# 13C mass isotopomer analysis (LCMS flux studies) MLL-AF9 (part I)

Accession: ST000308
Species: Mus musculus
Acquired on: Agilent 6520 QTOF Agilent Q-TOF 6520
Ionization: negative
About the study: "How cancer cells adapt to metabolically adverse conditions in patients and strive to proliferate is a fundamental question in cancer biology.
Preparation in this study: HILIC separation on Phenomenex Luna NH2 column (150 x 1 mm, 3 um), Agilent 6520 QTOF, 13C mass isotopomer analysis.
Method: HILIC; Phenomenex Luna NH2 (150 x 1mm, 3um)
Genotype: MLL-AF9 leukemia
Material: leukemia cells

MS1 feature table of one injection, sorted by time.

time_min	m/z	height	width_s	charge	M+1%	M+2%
28.56	851.166	3.5e3	42	-	-	-
28.56	795.186	1.6e3	51	1	50	44
28.57	249.973	2.0e3	79	-	-	-
28.57	815.558	1.5e3	38	1	66	-
28.57	447.225	1.3e3	44	-	-	-
28.59	907.140	4.4e3	42	1	72	88
28.59	466.127	3.9e3	17	-	-	-
28.59	770.540	2.2e3	49	-	-	-
28.59	764.530	2.1e3	44	1	45	-
28.59	517.269	1.8e3	42	-	-	-
28.59	742.528	1.7e3	65	-	-	-
28.59	875.566	1.6e3	53	-	-	-
28.59	347.087	1.4e3	62	-	-	-
28.59	543.103	1.4e3	54	-	-	-
28.61	774.532	4.5e3	51	-	-	-
28.61	744.553	2.3e3	173	-	-	-
28.61	862.570	2.0e3	33	-	-	-
28.61	794.183	1.9e3	57	-	-	-
28.61	780.474	1.6e3	49	-	-	-
28.61	852.169	1.6e3	14	3	81	-
28.61	236.176	1.4e3	47	-	-	-
28.61	447.228	1.3e3	27	-	-	-
28.61	329.089	1.3e3	67	-	-	-
28.62	850.172	5.6e3	31	-	-	-
28.62	345.086	2.9e3	100	-	-	-
28.62	653.118	1.9e3	25	-	-	-
28.62	210.931	1.5e3	55	-	-	-
28.64	861.224	3.7e3	21	1	71	91
28.64	393.284	2.0e3	30	-	-	-
28.64	525.142	1.4e3	10	-	-	-
28.64	577.498	1.3e3	93	-	-	-
28.66	445.233	5.1e3	56	1	36	-
28.66	370.242	3.5e3	29	-	-	-
28.66	775.539	3.4e3	74	-	-	-
28.66	211.076	1.3e3	12	-	-	-
28.66	807.235	1.3e3	33	-	-	-
28.67	649.136	5.5e3	38	1	60	71
28.67	327.030	4.2e3	102	-	-	-
28.69	800.544	5.7e3	37	1	58	-
28.69	802.563	1.4e3	48	1	46	100
